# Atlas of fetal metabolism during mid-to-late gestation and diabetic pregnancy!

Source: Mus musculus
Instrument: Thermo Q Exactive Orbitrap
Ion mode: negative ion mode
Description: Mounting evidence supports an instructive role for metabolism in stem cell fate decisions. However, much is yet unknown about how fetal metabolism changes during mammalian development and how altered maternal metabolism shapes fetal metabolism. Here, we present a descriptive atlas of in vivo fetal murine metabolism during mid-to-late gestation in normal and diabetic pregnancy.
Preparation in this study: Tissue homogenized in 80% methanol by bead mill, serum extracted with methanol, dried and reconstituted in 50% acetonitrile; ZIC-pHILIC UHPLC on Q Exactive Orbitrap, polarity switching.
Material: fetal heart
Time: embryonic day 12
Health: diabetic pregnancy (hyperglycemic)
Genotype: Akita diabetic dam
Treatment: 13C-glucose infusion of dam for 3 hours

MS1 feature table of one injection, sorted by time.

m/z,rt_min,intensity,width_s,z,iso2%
200.0023,9.73,1.4e4,156,-,-
473.1185,9.73,1.4e4,14,-,-
492.0908,9.73,1.3e4,21,-,-
135.0067,9.73,1.3e4,27,-,-
317.0978,9.79,8.8e4,17,-,-
220.9820,9.79,5.7e4,24,-,-
212.9533,9.79,5.3e4,24,-,-
225.0141,9.79,3.1e4,37,-,-
155.0083,9.79,2.6e4,21,-,-
393.1073,9.79,2.2e4,14,-,-
197.0079,9.79,2.0e4,24,-,-
385.0001,9.79,1.7e4,21,-,-
400.9618,9.79,1.6e4,21,-,-
260.1241,9.79,1.1e4,17,-,-
249.0143,9.79,1.1e4,21,-,-
185.0262,9.79,1.1e4,55,-,-
296.0071,9.84,1.1e5,94,1,-
241.0586,9.84,7.5e4,38,-,-
208.0239,9.84,6.5e4,20,-,-
349.0530,9.84,4.2e4,20,-,-
215.0549,9.84,3.8e4,41,-,-
184.9845,9.84,3.4e4,27,-,-
179.0086,9.84,2.7e4,27,-,-
182.9295,9.84,2.6e4,92,-,-
235.0238,9.84,2.2e4,20,-,-
136.0137,9.84,2.1e4,20,-,-
215.9634,9.84,1.5e4,21,-,-
165.0290,9.84,1.4e4,20,-,-
302.1462,9.84,1.1e4,14,-,-
118.9971,9.90,6.7e4,38,-,-
223.0235,9.90,6.6e4,28,-,-
116.9270,9.90,6.5e4,24,-,-
194.9046,9.90,3.9e4,21,-,-
274.1400,9.90,3.1e4,17,-,-
194.9451,9.90,3.1e4,58,-,-
149.0076,9.90,3.0e4,31,-,-
176.9346,9.90,1.8e4,58,-,-
164.0338,9.90,1.7e4,51,-,-
127.0134,9.90,1.0e4,508,-,-
285.0720,9.96,8.4e4,21,-,-
172.9566,9.96,7.5e4,21,-,-
158.9426,9.96,6.2e4,44,-,-
325.0642,9.96,5.0e4,18,-,-
401.0590,9.96,4.0e4,18,-,-
224.9146,9.96,3.9e4,24,-,-
222.9139,9.96,3.5e4,24,-,-
151.0365,9.96,3.1e4,18,-,-
224.0190,9.96,2.9e4,24,-,-
286.0123,9.96,2.7e4,51,-,-
152.9255,9.96,2.6e4,44,-,-
216.9273,9.96,2.6e4,51,-,-
204.9120,9.96,2.1e4,24,-,-
272.0179,9.96,1.9e4,28,-,-
222.9985,9.96,1.7e4,24,-,-
307.9942,9.96,1.6e4,21,-,-
238.9097,9.96,1.5e4,51,-,-
215.0462,9.96,1.4e4,71,-,-
264.9075,9.96,1.3e4,14,-,-
99.0064,9.96,1.2e4,31,-,-
201.0756,9.96,1.2e4,245,-,-
215.0914,9.96,1.0e4,17,-,-
235.9524,9.96,8.7e3,14,-,-
185.0440,9.96,8.5e3,41,-,-
198.9530,9.96,8.0e3,28,-,-
146.0444,10.01,1.8e5,17,1,-
190.0344,10.01,1.5e5,17,-,-
288.0829,10.01,1.1e5,21,1,-
188.9380,10.01,7.0e4,24,-,-
184.9665,10.01,6.4e4,28,-,-
326.9797,10.01,3.8e4,17,-,-
228.9310,10.01,3.5e4,18,-,-
154.9735,10.01,3.3e4,21,-,-
174.9456,10.01,2.7e4,61,-,-
206.9487,10.01,2.5e4,21,-,-
182.9807,10.01,2.5e4,18,-,-
192.9184,10.01,2.4e4,31,-,-
290.0284,10.01,2.3e4,24,-,-
312.0098,10.01,2.0e4,24,-,-
180.9568,10.01,1.9e4,21,-,-
176.9409,10.01,1.7e4,17,-,-
268.0703,10.01,1.4e4,38,-,-
258.8908,10.01,1.3e4,14,-,-
260.8914,10.01,1.1e4,17,-,-
330.0382,10.01,1.0e4,17,-,-
167.9428,10.01,1.0e4,14,-,-
165.9419,10.01,9.9e3,17,-,-
242.1025,10.01,9.5e3,24,-,-
220.8987,10.01,8.4e3,17,-,-
338.0653,10.08,1.3e5,17,-,-
182.0083,10.08,8.3e4,38,-,-
217.0706,10.08,5.9e4,21,-,-
168.9798,10.08,3.7e4,21,-,-
211.9953,10.08,3.3e4,17,-,-
142.9793,10.08,1.8e4,48,-,-
154.0130,10.08,1.5e4,14,-,-
236.0224,10.14,1.4e5,17,-,-
753.0816,10.14,3.5e4,24,-,-
677.0897,10.14,3.2e4,14,-,-
251.0553,10.14,2.8e4,17,-,-
144.0287,10.14,2.7e4,21,-,-
311.0486,10.14,2.7e4,14,-,-
313.0030,10.14,2.3e4,37,-,-
99.9879,10.14,1.1e4,14,-,-
100.0389,10.14,1.1e4,521,-,-
169.0858,10.14,1.1e4,269,-,-
245.0660,10.14,9.8e3,21,-,-
329.1231,10.14,8.0e3,21,-,-
91.0490,10.14,7.5e3,31,-,-
145.0855,10.14,7.4e3,62,-,-
655.1074,10.19,1.3e5,21,1,-
709.1155,10.19,1.2e5,24,1,-
731.0993,10.19,9.6e4,24,1,-
306.0660,10.19,7.8e4,17,2,-
649.0923,10.19,6.5e4,21,1,-
822.2304,10.19,5.9e4,17,1,27
667.0624,10.19,4.5e4,17,1,56
156.0035,10.19,3.6e4,24,-,-
88.9952,10.19,3.4e4,20,-,-
641.1068,10.19,3.4e4,14,-,-
70.3483,10.19,3.1e4,13,-,-
671.0752,10.19,2.9e4,17,-,-
184.9513,10.19,2.5e4,124,-,-
318.0929,10.19,2.4e4,24,-,-
844.2119,10.19,2.2e4,17,-,-
143.0110,10.19,1.0e4,518,-,-
163.0751,10.19,8.3e3,474,-,-
588.0729,10.25,1.3e5,20,1,11
88.9771,10.25,8.2e4,10,-,-
88.9642,10.25,4.6e4,20,-,-
320.0610,10.25,4.0e4,20,1,-
88.9889,10.25,3.9e4,13,-,-
745.1018,10.25,2.7e4,13,-,-
254.9807,10.25,2.0e4,20,-,-
88.9909,10.25,2.0e4,13,-,-
366.9256,10.25,1.3e4,13,-,-
112.0138,10.25,1.2e4,30,-,-
198.0142,10.25,1.2e4,24,-,-
333.0288,10.25,1.1e4,14,-,-
210.9710,10.30,1.4e5,20,-,-
220.9384,10.30,1.4e5,17,-,-
186.9636,10.30,1.0e5,23,-,-
288.9488,10.30,9.3e4,20,-,-
714.2421,10.30,8.9e4,17,1,-
300.0749,10.30,7.3e4,20,-,-
150.9609,10.30,6.8e4,20,-,-
182.9328,10.30,4.9e4,13,-,-
144.9440,10.30,3.9e4,20,-,-
275.0873,10.30,3.7e4,16,-,-
270.9382,10.30,3.6e4,23,-,-
208.9455,10.30,3.6e4,20,-,-
128.9664,10.30,3.5e4,17,-,-
262.9524,10.30,3.4e4,30,-,-
128.9789,10.30,3.2e4,13,-,-
209.9747,10.30,3.2e4,20,-,-
184.9368,10.30,2.9e4,34,-,-
736.2250,10.30,2.8e4,13,-,-
293.5331,10.30,2.6e4,16,-,-
278.0307,10.30,2.6e4,20,-,-
554.1209,10.30,2.3e4,13,-,-
178.9818,10.30,2.2e4,13,-,-
287.9523,10.30,2.1e4,20,-,-
216.9330,10.30,2.0e4,20,-,-
132.9934,10.30,1.7e4,13,-,-
535.0823,10.30,1.6e4,20,-,-
230.9277,10.30,1.6e4,13,-,-
327.1186,10.30,1.6e4,20,-,-
148.9657,10.30,1.4e4,13,-,-
213.1849,10.30,1.1e4,515,-,-
297.2425,10.30,1.1e4,495,-,-
282.0821,10.36,7.2e4,13,-,-
610.1109,10.36,5.9e4,17,-,-
201.1345,10.36,4.7e4,23,-,-
204.9976,10.36,3.6e4,20,-,-
88.9753,10.36,2.2e4,20,-,-
304.5520,10.36,2.2e4,17,-,-
812.2142,10.36,1.7e4,13,-,-
198.0032,10.36,1.5e4,30,-,-
168.9590,10.36,1.5e4,23,-,-
228.9201,10.36,1.1e4,13,-,-
166.9351,10.36,1.0e4,13,-,-
261.0719,10.41,1.3e5,23,1,-
208.9362,10.41,1.1e5,17,-,-
201.0393,10.41,3.9e4,34,-,-
290.0542,10.41,3.3e4,17,-,-
230.9182,10.41,2.7e4,13,-,-
252.9003,10.41,1.7e4,13,-,-
230.9117,10.41,1.5e4,17,-,-
304.0777,10.41,1.0e4,20,-,-
77.0130,10.41,1.0e4,294,-,-
169.9838,10.47,1.2e5,17,-,-
298.0261,10.47,9.8e4,17,-,-
247.0562,10.47,8.3e4,17,-,-
196.9219,10.47,5.0e4,10,-,-
246.0610,10.47,4.3e4,17,-,-
264.9417,10.47,4.1e4,13,-,-
234.0033,10.47,3.3e4,20,-,-
180.9413,10.47,3.2e4,20,-,-
256.9696,10.47,3.2e4,13,-,-
232.8824,10.47,3.0e4,20,-,-
218.9038,10.47,2.7e4,14,-,-
